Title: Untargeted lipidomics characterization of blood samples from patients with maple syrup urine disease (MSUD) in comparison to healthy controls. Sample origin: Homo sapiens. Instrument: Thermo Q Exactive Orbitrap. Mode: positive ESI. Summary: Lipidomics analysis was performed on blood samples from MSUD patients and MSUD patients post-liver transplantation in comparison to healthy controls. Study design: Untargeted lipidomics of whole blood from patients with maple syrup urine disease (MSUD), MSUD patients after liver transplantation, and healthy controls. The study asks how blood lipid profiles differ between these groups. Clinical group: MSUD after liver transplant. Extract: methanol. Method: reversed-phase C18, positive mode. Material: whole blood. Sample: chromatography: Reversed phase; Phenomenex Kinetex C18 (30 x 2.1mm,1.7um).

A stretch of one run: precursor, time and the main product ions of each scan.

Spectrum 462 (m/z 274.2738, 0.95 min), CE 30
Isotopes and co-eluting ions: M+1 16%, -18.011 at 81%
(56.775 16)  (61.472 17)  (66.858 16)  (69.785 18)  (77.423 17)  (78.432 20)  (89.299 21)  (89.346 19)  (91.553 26)  (101.315 18)  (105.692 21)  (165.088 20)  (267.643 20)  (274.274 100)

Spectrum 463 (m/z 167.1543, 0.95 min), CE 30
(106.052 9)  (107.086 9)  (121.084 10)  (144.033 8)  (167.155 100)

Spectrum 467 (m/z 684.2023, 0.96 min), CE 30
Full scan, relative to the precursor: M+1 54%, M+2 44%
(69.064 59)  (84.006 59)  (100.974 64)  (101.110 68)  (105.032 59)  (106.935 57)  (143.924 67)  (299.791 82)  (318.894 67)  (337.678 69)  (359.031 100)  (563.688 69)  (586.189 80)  (593.332 73)  (605.090 78)

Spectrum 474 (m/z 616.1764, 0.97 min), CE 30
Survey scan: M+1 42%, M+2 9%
(61.907 5)  (170.012 6)  (272.972 6)  (510.562 7)  (557.164 71)  (616.177 100)

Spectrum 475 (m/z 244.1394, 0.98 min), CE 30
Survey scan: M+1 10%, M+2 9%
(65.008 4)  (82.080 4)  (101.009 24)  (119.019 100)  (124.024 11)  (137.029 26)  (142.035 52)  (146.968 5)  (160.046 9)  (161.066 63)  (179.076 37)  (239.210 4)  (240.783 4)

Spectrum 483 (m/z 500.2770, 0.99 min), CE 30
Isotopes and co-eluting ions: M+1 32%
(64.892 65)  (68.040 70)  (131.822 77)  (203.886 83)  (255.165 84)  (393.769 100)

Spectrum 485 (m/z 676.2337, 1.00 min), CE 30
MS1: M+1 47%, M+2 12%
(65.034 3)  (99.134 4)  (222.969 3)  (379.022 4)  (557.083 5)  (557.162 35)  (616.176 100)  (625.586 4)

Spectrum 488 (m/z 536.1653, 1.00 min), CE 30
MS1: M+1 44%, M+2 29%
(167.055 50)  (244.927 35)  (299.061 100)  (351.040 32)  (497.822 36)

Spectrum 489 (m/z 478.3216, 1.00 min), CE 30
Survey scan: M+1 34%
(115.920 26)  (230.291 20)  (239.194 22)  (359.271 25)  (478.321 100)

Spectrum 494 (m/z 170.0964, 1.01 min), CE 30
(54.909 7)  (86.097 13)  (112.112 13)  (126.091 10)  (150.118 10)  (170.096 100)

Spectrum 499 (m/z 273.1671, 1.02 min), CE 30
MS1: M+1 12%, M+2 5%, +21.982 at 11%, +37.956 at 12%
(113.069 10)  (122.873 11)  (131.980 9)  (162.934 10)  (193.877 9)  (205.757 10)  (207.039 12)  (273.166 100)

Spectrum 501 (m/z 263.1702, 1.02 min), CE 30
(88.999 15)  (101.009 23)  (119.019 94)  (137.029 47)  (161.066 100)  (179.076 55)  (192.053 16)

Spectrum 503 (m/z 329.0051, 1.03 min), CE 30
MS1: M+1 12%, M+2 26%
(66.205 17)  (70.995 19)  (98.985 100)  (106.077 18)  (186.332 25)

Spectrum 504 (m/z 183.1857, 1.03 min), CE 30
(70.955 8)  (71.086 16)  (82.014 11)  (95.086 12)  (100.113 18)  (118.968 11)  (123.081 29)  (142.035 26)  (160.045 16)  (165.091 13)  (183.186 100)

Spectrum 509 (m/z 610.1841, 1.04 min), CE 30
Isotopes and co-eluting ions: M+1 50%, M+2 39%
(91.058 74)  (142.813 58)  (205.793 60)  (213.265 57)  (286.198 61)  (355.068 100)  (381.775 65)  (532.123 77)

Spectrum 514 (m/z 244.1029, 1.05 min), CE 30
(101.009 28)  (119.019 100)  (124.025 7)  (124.146 5)  (135.847 4)  (137.030 30)  (142.035 81)  (160.046 24)  (161.066 88)  (179.040 9)  (179.076 78)  (184.083 6)

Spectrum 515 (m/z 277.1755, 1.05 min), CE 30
(66.016 38)  (157.049 78)  (174.113 84)  (232.775 35)  (277.176 100)

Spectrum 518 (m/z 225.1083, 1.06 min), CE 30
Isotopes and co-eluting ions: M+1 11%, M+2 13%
(101.009 19)  (119.019 67)  (124.025 12)  (137.030 20)  (142.035 100)  (160.045 34)  (161.066 40)  (179.076 23)  (184.082 3)

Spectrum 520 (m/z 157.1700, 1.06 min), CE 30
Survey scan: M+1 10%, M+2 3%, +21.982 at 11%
(66.553 6)  (78.766 6)  (91.556 6)  (101.453 6)  (104.662 6)  (127.387 7)  (157.170 100)

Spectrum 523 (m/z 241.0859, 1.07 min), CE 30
(69.952 9)  (98.976 100)  (116.986 61)  (134.996 26)  (140.002 18)  (158.013 25)

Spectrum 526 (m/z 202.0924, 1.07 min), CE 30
(90.911 43)  (102.092 53)  (118.930 53)  (119.020 100)  (160.046 64)  (169.870 51)

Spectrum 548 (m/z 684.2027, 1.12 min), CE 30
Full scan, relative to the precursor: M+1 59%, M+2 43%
(88.914 64)  (93.976 72)  (123.102 70)  (222.032 73)  (254.046 79)  (268.109 71)  (286.264 94)  (523.507 100)

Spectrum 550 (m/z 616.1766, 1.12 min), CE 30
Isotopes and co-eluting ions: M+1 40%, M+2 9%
(61.993 6)  (100.887 6)  (188.830 7)  (249.022 8)  (261.932 7)  (337.262 7)  (341.108 9)  (399.705 8)  (417.505 7)  (425.103 7)  (474.945 7)  (557.163 52)  (616.178 100)

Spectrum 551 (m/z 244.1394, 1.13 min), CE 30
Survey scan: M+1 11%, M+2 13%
(101.009 28)  (106.098 3)  (119.019 100)  (124.025 8)  (137.029 33)  (142.035 54)  (143.055 6)  (160.046 11)  (161.029 5)  (161.066 73)  (179.040 8)  (179.077 46)  (184.081 5)  (194.067 4)

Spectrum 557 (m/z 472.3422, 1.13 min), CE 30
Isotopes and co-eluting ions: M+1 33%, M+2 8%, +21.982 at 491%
(62.702 29)  (64.862 30)  (65.923 30)  (75.360 29)  (79.376 33)  (91.552 100)  (91.557 36)  (91.620 35)  (96.368 30)  (102.842 32)  (282.436 43)  (460.708 43)

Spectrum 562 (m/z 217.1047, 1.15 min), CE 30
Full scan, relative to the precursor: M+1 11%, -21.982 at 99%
(51.190 7)  (56.416 7)  (62.363 7)  (62.594 9)  (69.492 7)  (74.329 8)  (80.429 8)  (86.849 8)  (91.552 22)  (103.510 8)  (119.779 8)  (129.744 9)  (151.649 9)  (183.432 9)  (217.105 100)

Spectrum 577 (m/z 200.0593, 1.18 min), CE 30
(53.968 44)  (98.976 100)  (116.986 72)  (127.910 49)

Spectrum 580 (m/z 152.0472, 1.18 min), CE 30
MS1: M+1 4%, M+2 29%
(58.066 10)  (59.074 27)  (152.047 100)

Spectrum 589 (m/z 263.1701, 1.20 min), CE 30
(69.063 10)  (74.904 13)  (101.009 37)  (119.019 74)  (119.026 13)  (137.030 31)  (161.066 100)  (179.076 54)

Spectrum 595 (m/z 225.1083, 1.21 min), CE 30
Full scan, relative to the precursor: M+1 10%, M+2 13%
(75.014 4)  (78.052 3)  (101.009 17)  (119.019 61)  (124.025 8)  (137.029 17)  (142.035 100)  (160.046 32)  (160.195 5)  (161.066 35)  (179.077 18)  (218.204 4)  (223.214 4)

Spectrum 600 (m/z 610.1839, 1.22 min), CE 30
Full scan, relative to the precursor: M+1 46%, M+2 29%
(91.058 65)  (92.918 60)  (285.010 71)  (289.312 60)  (355.068 100)  (550.445 63)

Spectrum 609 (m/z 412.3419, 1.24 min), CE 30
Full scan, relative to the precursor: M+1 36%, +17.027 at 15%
(85.029 100)  (88.113 24)  (188.043 20)  (412.340 58)

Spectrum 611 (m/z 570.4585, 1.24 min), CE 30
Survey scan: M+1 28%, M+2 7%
(89.061 30)  (168.002 21)  (184.073 100)  (418.089 27)

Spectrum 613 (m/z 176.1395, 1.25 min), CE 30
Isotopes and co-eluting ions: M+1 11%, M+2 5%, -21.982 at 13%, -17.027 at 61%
(72.017 20)  (89.115 23)  (118.087 100)  (120.842 20)

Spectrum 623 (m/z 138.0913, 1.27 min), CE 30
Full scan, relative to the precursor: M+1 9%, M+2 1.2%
(77.033 1)  (107.040 1)  (138.091 100)

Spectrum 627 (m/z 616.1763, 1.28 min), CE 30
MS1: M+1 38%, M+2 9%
(289.273 10)  (411.087 9)  (482.335 9)  (557.165 58)  (616.178 100)

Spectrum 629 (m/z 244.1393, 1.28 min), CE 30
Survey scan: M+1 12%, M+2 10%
(101.009 29)  (119.019 100)  (124.025 9)  (137.030 36)  (142.035 65)  (160.045 14)  (161.066 87)  (179.040 7)  (179.076 54)  (184.082 5)

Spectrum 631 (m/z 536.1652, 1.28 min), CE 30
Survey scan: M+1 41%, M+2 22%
(54.026 32)  (64.365 29)  (85.821 31)  (86.632 28)  (89.659 31)  (91.550 37)  (91.555 71)  (107.437 31)  (159.768 34)  (299.062 100)  (335.010 33)

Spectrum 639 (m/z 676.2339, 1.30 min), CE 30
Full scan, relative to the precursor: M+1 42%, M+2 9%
(90.127 3)  (197.947 4)  (293.864 4)  (312.895 3)  (557.162 26)  (616.177 100)

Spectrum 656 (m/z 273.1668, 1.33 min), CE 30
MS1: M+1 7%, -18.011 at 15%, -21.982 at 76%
(86.937 8)  (114.016 11)  (182.949 11)  (258.074 10)  (273.166 100)

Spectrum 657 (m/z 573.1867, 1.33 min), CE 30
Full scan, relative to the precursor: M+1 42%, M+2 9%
(59.061 100)  (68.035 29)  (112.136 30)  (133.058 32)  (190.797 32)

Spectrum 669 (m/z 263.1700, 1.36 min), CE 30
(101.009 19)  (109.059 12)  (119.019 67)  (137.029 23)  (161.066 100)  (179.076 51)  (245.076 15)

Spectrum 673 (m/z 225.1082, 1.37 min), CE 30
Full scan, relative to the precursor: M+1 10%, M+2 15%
(101.009 21)  (119.019 60)  (124.025 12)  (137.030 23)  (142.035 100)  (143.056 4)  (160.046 31)  (161.066 33)  (179.076 22)

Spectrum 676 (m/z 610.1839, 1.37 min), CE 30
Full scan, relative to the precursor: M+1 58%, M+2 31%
(58.076 30)  (88.894 35)  (125.909 33)  (177.159 38)  (219.271 33)  (225.255 34)  (296.923 34)  (325.116 34)  (333.158 36)  (355.069 100)  (368.907 34)  (410.077 36)  (566.853 39)

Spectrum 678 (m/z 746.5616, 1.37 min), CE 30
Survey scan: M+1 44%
(54.918 61)  (89.060 100)  (114.029 76)  (127.025 69)  (143.150 82)  (197.149 77)  (325.968 79)  (353.038 88)  (423.297 81)  (425.205 81)  (533.539 84)

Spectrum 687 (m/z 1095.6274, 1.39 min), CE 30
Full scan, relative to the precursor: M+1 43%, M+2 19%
(86.097 9)  (113.049 11)  (142.142 10)  (184.073 100)  (253.021 11)  (313.100 11)  (410.972 10)  (575.642 10)

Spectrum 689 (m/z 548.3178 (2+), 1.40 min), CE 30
(91.555 49)  (104.107 18)  (109.034 17)  (125.965 16)  (172.531 15)  (184.073 100)  (366.471 18)  (444.373 20)  (627.471 16)  (812.706 20)  (858.307 23)

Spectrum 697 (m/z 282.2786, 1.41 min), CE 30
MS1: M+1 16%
(56.050 13)  (79.003 7)  (80.985 9)  (83.086 8)  (95.086 8)  (187.230 10)  (252.266 9)  (282.277 100)

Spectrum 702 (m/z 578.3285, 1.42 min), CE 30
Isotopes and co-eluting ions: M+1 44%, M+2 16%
(50.121 9)  (56.182 9)  (60.761 9)  (65.155 9)  (82.054 9)  (91.555 10)  (104.107 100)  (106.821 11)  (146.728 10)  (174.214 12)  (240.616 12)

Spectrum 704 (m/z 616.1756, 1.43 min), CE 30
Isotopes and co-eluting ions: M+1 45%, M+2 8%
(54.597 8)  (68.464 12)  (70.554 9)  (91.553 19)  (130.636 9)  (139.384 9)  (354.286 11)  (557.164 71)  (616.177 100)

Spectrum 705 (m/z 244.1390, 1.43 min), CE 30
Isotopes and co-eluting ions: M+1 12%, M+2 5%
(101.009 27)  (119.019 100)  (137.030 30)  (142.035 66)  (160.046 21)  (161.066 86)  (179.077 44)  (184.082 7)
